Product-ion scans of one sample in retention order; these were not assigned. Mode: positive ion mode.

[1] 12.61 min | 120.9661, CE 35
[m/z 79.054; h 850 | m/z 89.885; h 551 | m/z 93.070; h 1000 | m/z 95.049; h 759 | m/z 104.057; h 724]

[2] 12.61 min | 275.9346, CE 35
[m/z 50.726; h 1000 | m/z 54.594; h 395 | m/z 57.183; h 419 | m/z 57.289; h 442 | m/z 61.912; h 463 | m/z 66.277; h 486 | m/z 69.156; h 440 | m/z 92.661; h 413 | m/z 94.792; h 423 | m/z 97.627; h 433 | m/z 105.688; h 453 | m/z 135.188; h 520 | m/z 138.182; h 470 | m/z 164.762; h 416 | m/z 166.326; h 520 | m/z 178.288; h 881 | m/z 182.367; h 441 | m/z 204.980; h 479 | m/z 246.536; h 486]

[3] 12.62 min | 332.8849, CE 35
[m/z 56.082; h 325 | m/z 91.054; h 425 | m/z 110.896; h 326 | m/z 119.085; h 1000 | m/z 126.015; h 327 | m/z 136.953; h 407 | m/z 149.060; h 542 | m/z 159.969; h 412 | m/z 160.008; h 369 | m/z 174.811; h 322 | m/z 180.140; h 354 | m/z 185.985; h 365 | m/z 269.974; h 312 | m/z 286.754; h 361]

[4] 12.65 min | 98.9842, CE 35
[m/z 42.034; h 50 | m/z 43.018; h 181 | m/z 50.058; h 41 | m/z 59.918; h 48 | m/z 98.984; h 1000]

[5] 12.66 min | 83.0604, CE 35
[m/z 42.034; h 1000]

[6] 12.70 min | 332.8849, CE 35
[m/z 83.101; h 438 | m/z 91.054; h 873 | m/z 119.086; h 549 | m/z 124.990; h 450 | m/z 134.975; h 554 | m/z 159.970; h 1000 | m/z 162.968; h 472 | m/z 219.054; h 467 | m/z 301.831; h 530]

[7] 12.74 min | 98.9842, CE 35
[m/z 42.034; h 120 | m/z 43.018; h 162 | m/z 65.073; h 54 | m/z 81.045; h 71 | m/z 98.984; h 1000]

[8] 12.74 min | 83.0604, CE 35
[m/z 42.034; h 1000]

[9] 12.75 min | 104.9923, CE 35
[m/z 44.049; h 325 | m/z 63.016; h 384 | m/z 64.016; h 1000 | m/z 75.946; h 310 | m/z 95.049; h 375]

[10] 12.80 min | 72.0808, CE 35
[m/z 50.725; h 24 | m/z 55.151; h 19 | m/z 57.932; h 16 | m/z 60.799; h 18 | m/z 72.081; h 1000]

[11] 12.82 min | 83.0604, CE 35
[m/z 42.034; h 1000]

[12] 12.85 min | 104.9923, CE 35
[m/z 46.134; h 414 | m/z 50.725; h 782 | m/z 59.733; h 344 | m/z 64.016; h 1000 | m/z 65.318; h 387 | m/z 78.903; h 418 | m/z 83.444; h 339 | m/z 91.258; h 351 | m/z 101.449; h 479]

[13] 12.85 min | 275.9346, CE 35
[m/z 52.902; h 417 | m/z 75.889; h 481 | m/z 75.895; h 501 | m/z 84.044; h 1000 | m/z 105.898; h 479 | m/z 130.050; h 641 | m/z 175.102; h 502 | m/z 205.164; h 475]

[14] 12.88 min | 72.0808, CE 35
[m/z 40.775; h 20 | m/z 41.228; h 20 | m/z 42.833; h 24 | m/z 43.105; h 20 | m/z 47.059; h 21 | m/z 48.324; h 24 | m/z 50.726; h 39 | m/z 72.081; h 1000]

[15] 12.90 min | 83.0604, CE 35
[m/z 42.034; h 1000]

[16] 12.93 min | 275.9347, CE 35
[m/z 86.904; h 901 | m/z 93.049; h 917 | m/z 134.867; h 919 | m/z 135.074; h 1000]

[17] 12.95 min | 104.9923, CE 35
[m/z 54.981; h 290 | m/z 58.924; h 221 | m/z 64.016; h 1000 | m/z 77.088; h 285 | m/z 95.049; h 353]

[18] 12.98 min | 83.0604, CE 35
[m/z 42.034; h 1000]

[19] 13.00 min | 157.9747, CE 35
[m/z 56.965; h 182 | m/z 58.065; h 1000 | m/z 70.065; h 484 | m/z 81.877; h 143]

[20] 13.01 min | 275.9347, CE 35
[m/z 46.914; h 851 | m/z 49.038; h 1000 | m/z 55.080; h 955 | m/z 64.003; h 951 | m/z 84.044; h 912 | m/z 197.820; h 975]

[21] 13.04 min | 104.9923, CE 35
[m/z 59.022; h 264 | m/z 64.016; h 1000 | m/z 80.029; h 249 | m/z 90.859; h 236 | m/z 95.049; h 436 | m/z 101.040; h 251]

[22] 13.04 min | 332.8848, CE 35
[m/z 58.065; h 366 | m/z 91.054; h 444 | m/z 119.085; h 583 | m/z 128.106; h 271 | m/z 195.924; h 290 | m/z 231.169; h 283 | m/z 250.880; h 886 | m/z 268.890; h 1000]

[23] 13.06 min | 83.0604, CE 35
[m/z 42.034; h 1000]

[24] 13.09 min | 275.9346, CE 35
[m/z 56.980; h 802 | m/z 60.903; h 814 | m/z 97.123; h 1000 | m/z 260.145; h 895]

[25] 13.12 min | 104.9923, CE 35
[m/z 44.020; h 324 | m/z 64.016; h 1000 | m/z 76.961; h 295 | m/z 95.049; h 314]

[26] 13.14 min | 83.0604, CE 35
[m/z 42.034; h 1000]

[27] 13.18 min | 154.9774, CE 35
[m/z 43.018; h 1000 | m/z 67.054; h 488 | m/z 72.937; h 953 | m/z 90.948; h 377 | m/z 107.145; h 388 | m/z 113.848; h 456 | m/z 116.958; h 390]

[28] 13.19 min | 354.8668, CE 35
[m/z 59.060; h 536 | m/z 73.047; h 797 | m/z 91.057; h 1000 | m/z 98.975; h 927 | m/z 280.212; h 515 | m/z 304.737; h 517 | m/z 304.757; h 492]

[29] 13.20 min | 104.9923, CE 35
[m/z 41.158; h 395 | m/z 43.347; h 369 | m/z 50.725; h 833 | m/z 58.459; h 356 | m/z 64.016; h 1000 | m/z 83.015; h 365 | m/z 95.049; h 649 | m/z 103.366; h 503]

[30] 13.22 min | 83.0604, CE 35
[m/z 42.034; h 1000]

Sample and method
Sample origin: Homo sapiens
Instrument: Thermo Orbitrap Fusion Lumos Tribrid
Treatment: rapamycin (mTOR inhibitor)
Material: CAR-T cells
Method: HILIC positive mode
Health: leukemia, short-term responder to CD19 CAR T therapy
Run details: outcome: Short term responders
Title: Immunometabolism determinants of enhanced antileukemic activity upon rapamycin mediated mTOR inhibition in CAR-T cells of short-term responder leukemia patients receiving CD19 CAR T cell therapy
